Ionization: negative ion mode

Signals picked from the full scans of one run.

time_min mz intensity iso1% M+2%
17.75 613.439 4.4e1 - -
17.75 102.935 1.8e1 - -
17.76 692.542 1.3e1 - -
17.77 925.239 2.9e1 52 -
17.77 222.848 2.0e1 - -
17.84 177.847 2.8e1 - -
17.85 190.837 3.3e1 - -
17.86 143.872 4.4e1 - -
17.86 509.634 2.8e1 - -
17.89 386.681 2.9e1 - -
17.89 358.724 3.6e1 - -
17.89 157.863 2.7e1 - -
17.90 129.869 3.6e1 - -
17.90 122.895 3.2e1 - -
17.92 184.869 2.2e1 - -
17.92 521.637 1.6e1 - -
17.93 324.761 3.6e1 - -
17.93 112.985 3.5e1 - -
17.93 138.872 3.0e1 - -
17.93 289.798 2.9e1 - -
17.93 255.841 2.5e1 - -
17.93 332.800 2.3e1 - -
17.93 556.681 2.2e1 - -
17.94 170.875 3.9e1 - -
17.94 485.703 1.8e1 - -
17.94 138.907 2.8e1 - -
17.94 529.701 2.5e1 - -
17.94 274.864 2.0e1 - -
17.94 187.852 1.9e1 - -
17.94 378.790 1.8e1 - -
17.95 644.630 3.3e1 - -
17.95 103.920 3.3e1 - -
17.95 208.846 2.8e1 - -
17.95 101.943 2.0e1 - -
17.96 521.714 2.6e1 - -
17.96 763.586 2.5e1 - -
17.96 190.873 2.5e1 - -
17.96 771.578 2.4e1 - -
17.96 582.711 2.2e1 - -
17.96 527.696 2.2e1 - -
17.96 755.572 2.1e1 - -
17.96 722.582 1.9e1 - -
17.96 243.808 1.5e1 - -
17.96 847.541 1.4e1 - -
17.97 443.763 3.2e1 - -
17.97 496.722 3.2e1 - -
17.97 576.684 2.6e1 - -
17.97 182.896 2.4e1 - -
17.97 481.725 1.6e1 - -
17.98 560.685 3.8e1 - -
17.98 533.712 3.7e1 - -
17.98 290.800 2.4e1 - -
17.98 562.700 2.2e1 - -
17.98 308.868 1.4e1 - -
17.99 364.800 3.2e1 - -
17.99 642.651 3.1e1 - -
17.99 807.532 1.8e1 - -
17.99 661.614 1.8e1 - -
17.99 171.883 1.7e1 - -
17.99 207.931 1.5e1 - -
17.99 515.686 2.8e1 - -
17.99 459.743 2.7e1 - -
17.99 802.575 2.0e1 - -
17.99 743.553 1.8e1 - -
17.99 636.656 1.7e1 - -
17.99 270.859 1.1e1 - -
18.00 537.721 3.4e1 - -
18.00 566.714 2.8e1 - -
18.00 391.793 2.4e1 - -
18.00 845.526 2.0e1 - -
18.00 724.620 2.0e1 - -
18.00 785.536 1.5e1 - -
18.00 855.501 1.2e1 - -
18.01 671.641 3.7e1 - -
18.01 625.643 2.1e1 - -
18.02 103.922 3.3e1 - -
18.02 435.724 2.7e1 - -
18.02 673.631 2.1e1 - -
18.02 350.844 1.9e1 - -
18.02 640.644 1.8e1 - -
18.02 655.638 1.6e1 - -
18.02 524.710 1.5e1 - -
18.02 115.917 1.3e1 - -
18.03 171.877 1.8e1 - -
18.03 645.648 1.3e1 - -
18.04 334.797 4.4e1 - -
18.04 658.648 3.2e1 - -
18.04 260.860 2.0e1 - -
18.04 558.706 2.0e1 - -
18.05 605.666 2.1e1 - -
18.05 219.879 1.8e1 - -
18.05 163.842 1.6e1 - -
18.06 687.657 3.1e1 - -
18.06 414.763 1.8e1 - -
18.06 377.805 1.8e1 - -
18.06 117.935 1.3e1 - -
18.06 294.834 1.0e1 - -
18.07 574.688 2.1e1 - -
18.07 318.788 1.1e1 - -
18.08 435.735 2.1e1 - -
18.08 788.576 2.0e1 - -
18.08 580.665 1.8e1 - -
18.08 523.716 1.7e1 - -
18.08 150.918 1.1e1 - -
18.08 348.800 9.1e0 - -
18.08 847.547 7.1e0 - -
18.09 378.782 1.3e1 - -
18.10 418.796 1.0e1 - -
18.10 497.712 8.1e0 - -
18.10 414.748 1.1e1 - -
18.10 147.942 5.2e0 - -
18.11 615.709 3.5e1 - -
18.11 654.630 2.0e1 - -
18.11 650.659 1.2e1 - -
18.11 564.723 1.1e1 - -
18.11 332.807 1.1e1 - -
18.11 710.618 1.1e1 - -
18.11 765.560 1.0e1 - -
18.12 424.788 3.6e1 - -
18.12 101.948 7.1e0 - -
18.13 364.800 3.0e1 - -
18.13 508.719 1.6e1 - -
18.13 644.633 1.3e1 - -
18.13 162.933 1.0e1 - -
18.14 375.797 1.9e1 - -
18.14 611.675 1.8e1 - -
18.14 100.933 1.2e1 - -
18.14 134.868 7.1e0 - -
18.14 504.735 7.1e0 - -
18.15 449.723 7.1e0 - -
18.16 379.788 2.1e1 - -
18.16 771.563 8.1e0 - -
18.16 584.659 6.1e0 - -
18.16 380.801 1.1e1 - -
18.16 387.786 9.1e0 - -
18.16 207.832 7.1e0 - -
18.16 100.957 5.8e0 - -
18.18 172.872 1.3e1 - -
18.19 494.714 1.1e1 - -
18.19 726.605 8.7e0 - -
18.19 508.708 6.1e0 - -
18.19 691.604 3.2e0 - -
18.20 541.705 2.2e1 - -
18.20 459.756 1.7e1 - -
18.20 388.794 8.0e0 - -
18.21 129.886 1.3e1 - -
18.21 163.847 1.1e1 - -
18.21 576.670 1.0e1 - -
18.21 687.669 8.1e0 - -
18.21 144.947 7.1e0 - -
18.21 540.687 6.1e0 - -
18.21 718.636 1.0e1 - -
18.21 196.892 5.9e0 - -
18.21 443.764 4.1e0 - -
18.21 624.662 4.1e0 - -
18.22 435.719 1.5e1 - -
18.22 176.867 4.1e0 - -
18.23 134.865 7.1e0 - -
18.23 720.640 6.1e0 - -
18.24 183.018 1.8e1 - -
18.24 457.766 1.1e1 - -
18.25 365.796 5.1e0 - -
18.26 101.941 1.0e1 - -
18.26 261.861 1.0e1 - -
18.27 262.860 4.1e1 - -
18.27 218.869 3.1e1 - -
18.27 152.897 2.1e1 - -
18.27 671.621 1.1e1 - -
18.27 564.666 4.1e0 - -
18.28 172.877 1.0e1 - -
18.28 164.897 6.6e0 - -
18.28 146.885 6.1e0 - -
18.29 556.709 9.8e0 - -
18.30 150.925 8.1e0 - -
18.30 100.937 7.4e0 - -
18.30 353.870 5.3e0 - -
18.31 129.880 1.1e1 - -
18.31 451.787 5.9e0 - -
18.32 217.862 3.9e1 - -
18.32 162.894 1.1e1 - -
18.32 100.958 4.8e0 - -
18.32 388.791 3.0e0 - -
18.33 174.875 2.1e1 - -
18.33 424.784 1.5e1 - -
18.33 421.797 7.1e0 - -
18.34 262.867 3.1e1 - -
18.34 160.898 9.1e0 - -
18.34 118.991 8.1e0 - -
18.35 339.827 6.1e0 - -
18.35 456.755 4.1e0 - -
18.36 145.933 2.4e1 - -
18.36 152.901 1.6e1 - -
18.36 521.726 1.0e1 - -
18.36 130.893 9.9e0 - -
18.36 788.579 5.1e0 - -
18.37 145.889 5.1e0 - -
18.38 159.891 1.0e1 - -
18.38 673.651 3.0e0 - -
18.38 150.918 9.1e0 - -
18.38 190.872 7.1e0 - -
18.38 605.676 4.1e0 - -
18.39 162.890 1.2e1 - -
18.39 188.940 4.1e0 - -
18.39 461.801 3.0e0 - -
18.39 300.795 3.0e0 - -
18.40 319.796 6.5e0 - -
18.40 745.590 2.0e0 - -
18.41 136.907 7.1e0 - -
18.41 275.029 3.0e0 - -
18.41 720.541 2.0e0 - -
18.42 364.806 1.1e1 - -
18.42 703.627 5.1e0 40 -
18.43 174.878 2.2e1 - -
18.43 352.859 2.0e1 - -
18.43 154.902 3.0e0 - -
18.43 358.822 5.3e0 - -
18.43 406.762 4.1e0 - -
18.44 453.791 1.5e1 - -
18.44 442.725 3.0e0 - -
18.44 818.527 2.0e0 - -
18.45 218.874 2.1e1 - -
18.45 215.872 6.1e0 - -
18.45 531.753 4.1e0 - -
18.46 160.893 1.0e1 - -
18.46 730.597 4.1e0 - -
18.46 638.689 3.0e0 - -
18.46 174.955 3.0e0 - -
18.47 134.989 1.5e1 - -
18.47 162.989 1.2e1 - -
18.47 152.905 9.9e0 - -
18.47 660.678 6.1e0 - -
18.47 539.700 4.1e0 - -
18.47 575.698 3.0e0 - -
18.47 704.633 2.0e0 - -
18.48 229.020 5.1e0 - -
18.48 181.903 3.0e0 - -
18.49 263.874 2.6e1 - -
18.49 158.897 8.1e0 - -
18.49 172.866 3.0e0 - -
18.50 118.993 9.1e0 - -
18.50 101.939 6.1e0 - -
18.50 128.922 2.0e0 - -
18.50 130.965 2.0e0 - -
18.51 100.933 7.1e0 - -
18.51 395.761 6.1e0 - -
18.51 210.957 6.1e0 - -
18.51 191.929 3.0e0 - -
18.52 352.850 1.2e1 - -
18.52 130.891 5.1e0 - -
18.52 296.854 3.0e0 - -
18.53 457.786 5.1e0 - -
18.54 146.941 3.5e1 - -
18.54 263.864 2.6e1 - -
18.54 100.953 6.1e0 - -
18.54 156.891 7.1e0 - -
18.54 543.721 2.0e0 - -
18.55 465.778 4.1e0 - -
18.55 245.857 3.1e0 - -
18.55 176.866 3.0e0 - -
18.56 336.868 1.0e1 - -
18.56 350.858 6.1e0 - -
18.56 163.933 3.0e0 - -
18.56 185.881 2.0e0 - -
18.57 115.926 6.1e0 - -
18.57 429.792 4.1e0 - -
18.58 538.714 3.0e0 - -
18.59 190.929 3.2e1 - -
18.59 134.868 5.1e0 - -
18.59 386.820 3.0e0 - -
18.60 162.984 1.6e1 - -
18.60 469.787 1.2e1 - -
18.60 352.862 1.0e1 - -
18.60 605.671 4.8e0 - -
18.60 216.826 4.1e0 - -
18.60 559.684 3.0e0 - -
18.60 665.055 2.0e0 - -
18.60 659.640 2.0e0 - -
18.60 152.898 1.6e1 - -
18.60 103.920 1.4e1 - -
18.60 183.015 1.4e1 - -
18.60 157.937 3.0e0 - -
18.60 510.755 3.0e0 - -
18.61 145.932 1.2e1 - -
18.61 105.939 7.1e0 - -
18.63 115.919 6.1e0 - -
18.63 161.869 2.3e0 - -
18.64 174.879 1.6e1 - -
18.64 117.931 5.8e0 - -
18.64 175.872 4.1e0 - -
18.64 132.877 3.0e0 - -
18.64 132.854 3.0e0 - -
18.65 305.866 5.1e0 - -
18.65 347.791 5.1e0 - -
18.65 162.981 1.5e1 - -
18.65 455.776 3.0e0 - -
18.65 560.681 2.0e0 - -
18.66 116.927 1.5e1 - -
18.66 250.856 4.1e0 - -
18.68 161.899 1.4e1 - -
18.68 162.987 1.2e1 - -
18.68 615.708 6.1e0 - -
18.68 100.935 4.1e0 - -
18.69 206.980 1.7e1 - -
18.69 190.882 5.1e0 - -
18.70 263.869 2.3e1 - -
18.70 146.892 9.1e0 - -
18.71 162.895 1.6e1 - -
18.71 296.824 2.0e0 - -
18.72 118.989 1.0e1 - -
18.72 129.882 6.1e0 - -
18.73 146.939 3.1e1 - -
18.73 112.989 5.1e0 - -
18.73 695.657 2.0e0 - -
18.74 103.921 1.4e1 - -
18.74 116.932 1.3e1 - -
18.74 105.935 6.1e0 - -
18.74 100.956 4.1e0 - -
18.74 351.831 3.0e0 - -
18.75 162.982 1.8e1 - -
18.75 469.786 1.0e1 - -
18.75 164.896 7.8e0 - -
18.75 334.795 5.1e0 - -
18.75 172.870 4.1e0 - -
18.76 173.873 2.5e1 - -
18.76 118.947 4.1e0 - -
18.76 353.864 4.1e0 - -
18.76 467.753 3.0e0 - -
18.77 134.989 1.7e1 - -
18.78 174.884 9.1e0 - -
18.78 129.880 5.1e0 - -
18.79 178.978 1.4e1 - -
18.79 117.924 5.2e0 - -
18.80 418.800 2.0e0 - -
18.81 190.928 2.8e1 - -
18.81 101.940 5.0e0 - -
18.81 611.132 3.0e0 - -
18.82 350.844 3.0e0 - -
18.82 308.860 2.7e0 - -
18.83 584.703 3.0e0 - -
18.84 105.936 5.6e0 - -
18.84 656.683 5.1e0 - -
18.86 172.880 5.1e0 - -
18.86 182.960 2.0e0 - -
18.88 116.932 1.2e1 - -
18.88 586.692 3.0e0 - -
18.88 208.850 2.0e0 - -
18.89 207.931 3.5e0 - -
18.91 206.973 2.2e1 - -
18.91 158.895 7.9e0 - -
18.91 180.902 6.9e0 - -
18.91 456.773 5.1e0 - -
18.92 263.868 1.4e1 - -
18.92 118.996 9.9e0 - -
18.92 171.874 4.1e0 - -
18.93 164.894 6.1e0 - -
18.93 307.865 1.3e1 - -
18.93 262.857 1.1e1 - -
18.93 323.908 4.1e0 - -
18.94 278.859 5.1e0 - -
18.95 173.870 2.2e1 - -
18.95 132.867 5.9e0 - -
18.95 112.982 3.0e0 - -
18.97 103.924 1.1e1 - -
18.97 101.941 3.0e0 - -
18.97 205.920 2.0e0 - -
18.98 174.881 1.2e1 - -
18.98 117.934 6.1e0 - -
18.98 134.988 1.7e1 - -
18.98 156.894 1.0e1 - -
18.98 128.930 3.0e0 - -
18.99 152.898 1.1e1 - -
18.99 408.804 3.0e0 - -
19.00 190.930 2.6e1 12 -
19.01 467.772 4.1e0 - -
19.02 161.893 6.7e0 - -
19.03 146.936 2.6e1 - -
19.03 217.864 1.9e1 - -
19.03 129.881 6.2e0 - -
19.03 529.692 3.0e0 - -
19.04 102.949 4.1e1 - -
19.05 144.894 4.1e0 - -
19.06 178.981 1.3e1 - -
19.07 162.898 1.2e1 - -
19.08 541.746 5.1e0 - -
19.08 130.896 3.0e0 - -
19.09 162.983 1.6e1 - -
19.09 456.764 3.0e0 - -
19.11 210.951 7.6e0 - -
19.12 164.898 9.1e0 - -
19.12 128.935 4.1e0 - -
19.13 218.874 1.4e1 - -
19.13 103.919 1.2e1 - -
19.13 322.845 3.0e0 - -
19.14 146.899 8.1e0 - -
19.14 117.932 5.1e0 - -
19.14 221.838 4.1e0 - -
19.14 116.930 1.6e1 - -
19.14 159.893 1.1e1 - -
19.15 173.875 2.1e1 - -
19.15 162.891 1.1e1 - -
